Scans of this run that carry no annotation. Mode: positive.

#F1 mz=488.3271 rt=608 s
strong (>30%): 488.3304
medium (5-30%): 226.9500 254.1380 351.2075 423.2834 425.3375 477.3266 485.3557 485.3908 486.4976

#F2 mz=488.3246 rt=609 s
strong (>30%): 488.3317
medium (5-30%): 188.0996 306.8972 379.9053 395.2533 437.9572 470.0394 477.3495 485.4132 486.4989

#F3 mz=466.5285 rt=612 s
strong (>30%): 466.5342
weak (<5%): 226.9478 239.2402 240.1061 242.2809 344.8234 348.6595 351.2062 417.7039 464.3215

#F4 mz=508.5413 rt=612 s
strong (>30%): 508.5426
medium (5-30%): 205.1490 220.1730 256.2620 284.2976 329.2363 461.3238 499.3791 506.6196
weak (<5%): 132.9891

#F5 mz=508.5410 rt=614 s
strong (>30%): 201.0276 256.2625 270.3169 284.2964 298.3218 345.2527 384.1935 439.1577 489.8361 506.5504

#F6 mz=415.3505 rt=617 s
strong (>30%): 415.3563
medium (5-30%): 411.4705 413.3347
weak (<5%): 169.0943 215.1088 226.9510 383.8185 397.3387 410.4717 413.2756

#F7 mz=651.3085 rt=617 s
strong (>30%): 559.2656 651.3179
medium (5-30%): 243.9406 362.9214 447.9071 515.2409 587.2662 588.2691 633.3071 649.4293

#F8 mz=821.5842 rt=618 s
strong (>30%): 821.5911
medium (5-30%): 226.9529 285.8210 362.9271 381.3034 566.3721 717.7114 718.7462 755.6953 762.2890

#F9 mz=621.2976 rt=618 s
strong (>30%): 561.2847 621.3033
medium (5-30%): 433.2470 459.2323 461.2333 473.2296 533.2676 562.2833 593.2899 619.4401

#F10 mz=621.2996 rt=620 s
strong (>30%): 621.3049
medium (5-30%): 146.1173 561.2844 562.2839
weak (<5%): 263.1246 460.2201 533.2516 593.2778 594.2984 619.4403

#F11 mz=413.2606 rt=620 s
strong (>30%): 413.2652
medium (5-30%): 301.1381 410.4711 411.4701
weak (<5%): 107.0827 143.0821 157.1020 205.1512 215.0987 341.3020

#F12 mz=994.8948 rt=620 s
strong (>30%): 522.5949 523.5985
medium (5-30%): 226.9447 282.2414 447.9027 520.5779 524.5930 719.8589 994.9073
weak (<5%): 242.9359

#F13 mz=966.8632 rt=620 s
strong (>30%): 494.5631 495.5686
medium (5-30%): 226.9543 495.2977 496.3028 496.5686 498.3156 966.8717
weak (<5%): 156.1405 362.9886

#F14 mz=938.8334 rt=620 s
strong (>30%): 466.5333 467.5363
medium (5-30%): 182.1874 226.9486 468.5297 473.1122 495.3024 529.0876 566.0162 770.8684

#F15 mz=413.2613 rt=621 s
strong (>30%): 413.2651
medium (5-30%): 301.1328 410.4663 411.4660
weak (<5%): 141.1647 234.1623 302.1473 309.1217 410.2630 411.3061

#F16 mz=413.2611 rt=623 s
strong (>30%): 413.2638
medium (5-30%): 109.1012 161.1347 231.1688 301.1354 393.3706 395.3617 410.4707 411.3331 411.4706

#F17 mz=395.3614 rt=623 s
strong (>30%): 395.3669
medium (5-30%): 109.0993 133.0996 145.1012 147.1208 189.1627 199.1454 241.1922 247.2398 393.2687

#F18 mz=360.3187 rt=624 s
strong (>30%): 360.3232
medium (5-30%): 158.9612 226.9497
weak (<5%): 99.9379 237.8511 249.0052 254.9417 341.2003 357.2642

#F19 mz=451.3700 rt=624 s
strong (>30%): 451.3751
medium (5-30%): 105.9677 178.9812 180.9893 253.1936 337.1644 377.7602 413.2722 417.2003 449.2880

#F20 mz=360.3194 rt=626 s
strong (>30%): 158.9613 226.9506
medium (5-30%): 138.0446 146.9776 267.2620 290.9660 337.0765 355.0516 358.1411

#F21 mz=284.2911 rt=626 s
strong (>30%): 284.2950
weak (<5%): 99.0999 111.1183 154.0909 178.1007 183.1349 194.8661 243.8800 266.2829 268.2945

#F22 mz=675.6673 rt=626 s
strong (>30%): 338.3411
medium (5-30%): 111.0805 184.1719 195.2200 219.2142 252.8737 303.3049 339.3458 442.8688 656.6246

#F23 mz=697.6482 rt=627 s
strong (>30%): 360.3237
medium (5-30%): 158.9635 226.9522 361.3220 362.3394 362.9246 430.9073
weak (<5%): 361.2479 423.9473 453.3024

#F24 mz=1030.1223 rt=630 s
strong (>30%): 522.5946 523.5995
medium (5-30%): 158.9664 226.9492 301.1781 362.9180 494.5654 508.5344 520.5864 524.6064

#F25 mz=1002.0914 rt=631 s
strong (>30%): 494.5640 495.5653
medium (5-30%): 158.9646 226.9497 388.8644 456.8345 492.5570 508.5837 522.5922 620.9653

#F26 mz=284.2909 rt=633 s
strong (>30%): 284.2944
weak (<5%): 95.0854 216.8398 241.1190 242.1803 243.0515 265.2516 268.1837 273.0393 282.2872

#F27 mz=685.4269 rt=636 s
strong (>30%): 685.4301
medium (5-30%): 226.9521 294.9392 360.2147 362.9297 394.8693 416.8857 430.9133 523.6017 606.8843

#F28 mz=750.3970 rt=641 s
strong (>30%): 709.3770 710.3795 711.3784
medium (5-30%): 226.9503 712.3796 750.4056
weak (<5%): 263.1379 694.3580 695.3438 713.3865

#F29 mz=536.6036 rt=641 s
strong (>30%): 536.6102
medium (5-30%): 263.0734 284.3316 449.3848 471.8441 490.8035 495.3093 496.3115 533.3513 534.8359

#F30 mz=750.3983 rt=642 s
strong (>30%): 709.3781 710.3803 711.3789
medium (5-30%): 712.3841
weak (<5%): 653.3167 693.3425 695.3549 710.3065 713.3833 750.4022

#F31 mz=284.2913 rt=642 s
strong (>30%): 284.2937
medium (5-30%): 192.8738 199.9786 282.2750
weak (<5%): 268.2933

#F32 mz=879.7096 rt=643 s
strong (>30%): 451.3533
medium (5-30%): 226.9487 376.0625 448.4142 452.3562 469.3612 470.3625 494.5685 702.8950 879.7182

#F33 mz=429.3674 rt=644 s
strong (>30%): 429.3727
medium (5-30%): 226.9514
weak (<5%): 149.0939 158.9634 165.1664 171.1137 175.1092 362.9226 411.3614 427.3081

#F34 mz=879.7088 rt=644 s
strong (>30%): 226.9481 451.3550 452.3552 469.3610
medium (5-30%): 362.9264 374.3357 438.5116 453.3597 470.3714 879.7161

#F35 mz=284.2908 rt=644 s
strong (>30%): 284.2937
medium (5-30%): 59.9208 229.2216 240.1583 244.8790 255.1859 261.8994 282.2764
weak (<5%): 218.9165 276.2024

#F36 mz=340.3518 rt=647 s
strong (>30%): 340.3569
medium (5-30%): 208.2134 296.2863 297.1743 335.2843 338.3416
weak (<5%): 286.0472 321.3151

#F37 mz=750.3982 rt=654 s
strong (>30%): 709.3812 710.3844 711.3815
medium (5-30%): 712.3822
weak (<5%): 693.3494 713.3853

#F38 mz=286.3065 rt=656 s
strong (>30%): 284.2934 286.3082
medium (5-30%): 78.1061 140.1476 200.0181 240.2353 273.1472

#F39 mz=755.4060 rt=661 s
strong (>30%): 710.3828 711.3806 712.3810
medium (5-30%): 695.3485 713.3832
weak (<5%): 694.3478 696.3491 709.3792 714.3893

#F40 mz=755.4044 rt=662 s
strong (>30%): 711.3782 712.3818
medium (5-30%): 695.3490 710.3817 713.3839
weak (<5%): 696.3522 714.3891

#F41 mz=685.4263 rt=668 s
strong (>30%): 685.4327
medium (5-30%): 226.9491 277.2019
weak (<5%): 158.9609 276.1921 430.9117 440.8238 558.0473 682.6623 683.4219

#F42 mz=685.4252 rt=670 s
strong (>30%): 685.4290
medium (5-30%): 175.0322 185.0192 226.9468 242.9421 252.8665 276.1997 345.2293 682.9747 683.4310

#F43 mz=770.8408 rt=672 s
strong (>30%): 158.9610 226.9496 362.9267 417.0109 430.9117 498.9000 566.8884 634.8811
medium (5-30%): 227.9555 473.0760

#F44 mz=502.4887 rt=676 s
strong (>30%): 502.4949
medium (5-30%): 86.0450 135.0068 184.8856 226.9502 227.9561 362.9303 415.3102 446.1294 500.5101

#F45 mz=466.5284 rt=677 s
strong (>30%): 466.5344
weak (<5%): 76.0201 158.9635 184.8953 226.9526 242.2823 421.3448 447.3720 464.4173 464.5178

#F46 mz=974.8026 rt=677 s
strong (>30%): 494.5639
medium (5-30%): 226.9506 362.9236 430.9120 495.5671 498.9013 702.8677 802.7993 838.8348 971.5521

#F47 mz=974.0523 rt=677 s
strong (>30%): 226.9514 494.5665
medium (5-30%): 158.9631 363.9198 430.9088 495.5671 496.5717 522.6216 634.8634 702.8651

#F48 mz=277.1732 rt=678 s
strong (>30%): 277.1760
medium (5-30%): 152.9564 205.1175 209.0012 213.0229 214.0059 252.1113 254.0598 256.0635 267.0667

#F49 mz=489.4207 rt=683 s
strong (>30%): 489.4254
medium (5-30%): 216.9202 226.9491 486.4985 487.3591
weak (<5%): 304.2424 447.7709 453.8018 465.8112 486.3651

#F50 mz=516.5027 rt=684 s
strong (>30%): 175.9499 226.9532 242.9226 243.9413 243.9888 362.3675 379.9115 474.4577 514.5283 516.5062

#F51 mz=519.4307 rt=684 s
strong (>30%): 519.4354
medium (5-30%): 270.3142 516.5061
weak (<5%): 165.1251 226.9523 271.3148 281.2990 334.2818 445.4016 517.5292

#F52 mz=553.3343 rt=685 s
strong (>30%): 497.2759 498.2786
medium (5-30%): 385.1524 441.2148 515.2789 550.6201 551.6223
weak (<5%): 442.2237 499.2854 550.5867

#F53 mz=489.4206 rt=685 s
strong (>30%): 489.4257
medium (5-30%): 216.9180 217.0881 226.9488 298.6713 319.1189 352.7997 402.7550 475.3094 487.3403

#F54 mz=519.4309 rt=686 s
strong (>30%): 519.4374
medium (5-30%): 226.9432 270.3140 271.3147 488.2993 516.3942 516.5169 517.3691 517.5499
weak (<5%): 480.5087

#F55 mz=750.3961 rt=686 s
strong (>30%): 709.3795 710.3824 711.3809
medium (5-30%): 693.3465 712.3801 713.3821
weak (<5%): 494.5626 653.3228 694.3547 695.3485

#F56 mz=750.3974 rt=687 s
strong (>30%): 709.3816 710.3834 711.3813
medium (5-30%): 226.9513 712.3831 713.3917
weak (<5%): 693.3497 694.3443 695.3517 750.4080

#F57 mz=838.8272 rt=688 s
strong (>30%): 226.9507 430.9133 566.8898 702.8696 838.8348
medium (5-30%): 158.9605 362.9312 498.8994 634.8776 770.8580

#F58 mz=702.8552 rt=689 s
strong (>30%): 226.9516 430.9163
medium (5-30%): 158.9649 160.9606 362.9292 364.9312 494.5624 498.9071 566.8822 699.9884

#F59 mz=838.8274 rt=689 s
strong (>30%): 226.9516 702.8574
medium (5-30%): 158.9613 218.9703 362.9238 430.9236 498.9059 566.8934 634.8714 770.8514

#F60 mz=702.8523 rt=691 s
strong (>30%): 226.9514 430.9132 498.8954 701.2158
medium (5-30%): 158.9635 292.1346 362.9211 431.9243 641.1937 700.2199

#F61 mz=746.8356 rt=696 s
strong (>30%): 709.3763
medium (5-30%): 226.9528 243.9484 710.3818 711.3751 746.8419
weak (<5%): 430.9210 522.5833 651.9432 708.3771

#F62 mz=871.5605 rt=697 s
strong (>30%): 226.9508 566.8896 593.2737 871.5730
medium (5-30%): 158.9617 498.8975 533.2565 592.2716 594.2773 702.8652

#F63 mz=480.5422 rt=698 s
strong (>30%): 480.5486
weak (<5%): 243.9467 256.3035 267.1708 270.3111 344.9383 445.2989 477.3963 478.2839 478.5172

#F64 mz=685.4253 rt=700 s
strong (>30%): 685.4351
medium (5-30%): 683.4324
weak (<5%): 219.0957 226.9534 235.1327 243.1754 362.9265 430.9169 682.3888 683.5800

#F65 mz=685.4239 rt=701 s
strong (>30%): 158.9664 226.9536 264.9632 352.8946 445.3410 682.5065
medium (5-30%): 200.8583 294.7332 311.9431 480.7902

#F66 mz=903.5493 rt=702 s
strong (>30%): 226.9506 430.9120 903.5624
medium (5-30%): 362.9285 498.9095 566.8799 575.2529 631.4456 702.8608 770.8541

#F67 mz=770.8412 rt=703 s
strong (>30%): 226.9505 498.9017
medium (5-30%): 158.9640 160.9677 362.9321 430.9143 566.8944 634.8839 702.8647 770.8461

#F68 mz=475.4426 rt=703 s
strong (>30%): 475.4471
medium (5-30%): 158.9627 200.9539 226.9581 268.3038 336.9408 434.3412 472.4984 473.0938 473.4954

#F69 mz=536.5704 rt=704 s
strong (>30%): 536.5761
medium (5-30%): 226.9519 284.2934 534.5882
weak (<5%): 285.2935 404.9146 453.7845 533.3624 533.8224 534.5558

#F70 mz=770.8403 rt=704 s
strong (>30%): 226.9498 362.9256 430.9115 498.8970
medium (5-30%): 158.9613 473.0701 566.8874 634.8792 702.8617 770.8473

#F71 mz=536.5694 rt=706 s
strong (>30%): 536.5738
medium (5-30%): 284.2939
weak (<5%): 226.9533 270.3092 284.3277 292.9743 453.7834 533.8199 534.3270 534.5597

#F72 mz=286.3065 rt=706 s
strong (>30%): 286.3081
medium (5-30%): 123.1158 141.1787 216.9264 218.0886 284.0559 284.2954 284.3286
weak (<5%): 149.0666 221.1240

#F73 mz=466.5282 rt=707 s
strong (>30%): 466.5325
medium (5-30%): 158.9583 161.0179 226.9533 352.8053 353.2824 463.7728
weak (<5%): 242.2845 244.2997 464.5097

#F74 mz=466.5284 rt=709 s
strong (>30%): 214.2527 219.0940 226.9517 242.2849 243.9353 284.8241 352.7952 362.9073 463.3893 464.5109

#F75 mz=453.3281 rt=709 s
strong (>30%): 187.0381
medium (5-30%): 102.0944 184.8956 205.0495 226.9558 242.2829 266.7225 269.8719 337.8485 435.4509

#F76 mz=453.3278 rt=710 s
strong (>30%): 453.3339
medium (5-30%): 187.0365 226.9527 252.8725 260.0360 320.8622 385.1787 386.1900 396.4863 451.2479

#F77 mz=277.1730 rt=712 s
strong (>30%): 169.9718 207.0720 217.7816 230.1299 236.0551 238.0523 243.7626 254.0665 256.0593 261.0767

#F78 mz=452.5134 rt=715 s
strong (>30%): 452.5194
medium (5-30%): 180.9829 184.8925 190.9807 226.9537 259.0256 261.0237 449.3842 450.2731 450.7462

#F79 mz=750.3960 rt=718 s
strong (>30%): 709.3745 710.3780 711.3761 712.3751
medium (5-30%): 226.9501 227.9483 447.9024 494.5603 746.8324 747.8423

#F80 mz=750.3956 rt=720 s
strong (>30%): 709.3803 710.3820 711.3804
medium (5-30%): 158.9620 226.9487 430.9164 494.5715 693.3508 712.3801 746.8487

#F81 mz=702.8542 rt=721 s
strong (>30%): 226.9518 430.9137
medium (5-30%): 158.9642 294.9424 362.9285 494.5769 498.9026 566.8870
weak (<5%): 401.2237 634.8677

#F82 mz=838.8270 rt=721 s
strong (>30%): 226.9496 430.9115 566.8866 702.8627
medium (5-30%): 362.9275 498.9053 567.9005 634.8793 770.8504 835.7231

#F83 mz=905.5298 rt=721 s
strong (>30%): 226.9499 903.5709 905.5430
medium (5-30%): 158.9648 362.9222 430.9173 522.2304 608.2645 702.8671 770.8512

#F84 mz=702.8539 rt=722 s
strong (>30%): 158.9639 226.9511 362.9260 430.9128
medium (5-30%): 246.9172 401.2221 431.9180 494.5573 498.9029 566.8877

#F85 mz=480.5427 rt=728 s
strong (>30%): 480.5489
medium (5-30%): 88.9684 284.2996 371.1621 464.5116 477.4966
weak (<5%): 347.0967 416.0176 441.2800 465.5417

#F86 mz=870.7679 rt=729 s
strong (>30%): 226.9515 430.9129
medium (5-30%): 158.9640 200.9513 228.9478 362.9270 566.8898 593.3069 731.8803 868.8497

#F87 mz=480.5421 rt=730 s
strong (>30%): 102.0942 226.9566 234.1509 298.6825 342.9668 395.0442 447.4543 472.7670 477.2394 478.5123

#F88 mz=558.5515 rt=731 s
strong (>30%): 558.5554
medium (5-30%): 150.9296 216.9196 255.2845 352.8913 420.8777 492.4420 555.3797 555.8489 556.5375

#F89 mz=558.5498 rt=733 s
strong (>30%): 558.5558
medium (5-30%): 139.0395 226.9466 354.8948 420.8890 423.1296 465.4275 516.5347 555.8325 556.4480

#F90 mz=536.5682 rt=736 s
strong (>30%): 536.5761
medium (5-30%): 226.9501 284.2914
weak (<5%): 286.3051 492.5400 533.3496 533.8364 534.4594 534.5562 534.6069

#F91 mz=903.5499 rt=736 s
strong (>30%): 226.9503 362.9271 430.9139 663.2796
medium (5-30%): 158.9620 475.2177 517.2196 577.2493 634.8757 702.8564

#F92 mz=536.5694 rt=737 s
strong (>30%): 212.2301 226.9470 284.2941 336.9266 453.7997 492.5464 504.3051 533.5423 534.3237 534.5606

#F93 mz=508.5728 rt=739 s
strong (>30%): 508.5787
weak (<5%): 106.9549 226.9547 256.2580 430.9086 453.7885 505.5178 505.5462 506.5235 506.5584

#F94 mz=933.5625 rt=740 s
strong (>30%): 933.5751
medium (5-30%): 158.9637 226.9498 503.2512 551.2594 574.2559 634.8727 636.2935 637.2971 931.5997

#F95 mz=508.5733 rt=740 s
strong (>30%): 508.5800
medium (5-30%): 271.0657 506.5592
weak (<5%): 226.9477 240.0935 254.2858 370.1804 466.2798 506.0905 506.1418

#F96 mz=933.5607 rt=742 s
strong (>30%): 933.5703
medium (5-30%): 226.9516 362.9286 430.9085 473.2314 550.2562 566.8900 634.8700 636.2961 931.6131

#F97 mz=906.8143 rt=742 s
strong (>30%): 226.9497
medium (5-30%): 294.9344 362.9241 430.9158 566.8906 634.8718 702.8622 770.8623 838.8328 904.5618

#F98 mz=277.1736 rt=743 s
strong (>30%): 277.1748
medium (5-30%): 169.9668 179.9716 236.0505 237.0578 254.0640 256.0620 275.0894 275.1211 275.1562

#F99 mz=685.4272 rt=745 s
strong (>30%): 685.4332
weak (<5%): 226.9466

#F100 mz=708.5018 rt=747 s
strong (>30%): 495.2666 496.2699 551.3278 663.4554 664.4531 708.5120
medium (5-30%): 226.9462 439.2042 497.2727 552.3315

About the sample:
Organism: Cyanobacteria
Mass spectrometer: maXis
Preparation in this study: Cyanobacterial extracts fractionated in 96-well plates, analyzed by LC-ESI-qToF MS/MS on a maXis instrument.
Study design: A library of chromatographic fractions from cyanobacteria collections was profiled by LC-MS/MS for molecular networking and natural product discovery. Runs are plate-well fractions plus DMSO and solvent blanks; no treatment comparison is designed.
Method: LC-ESI-qToF MS/MS, maXis
Title: Cyanobacteria
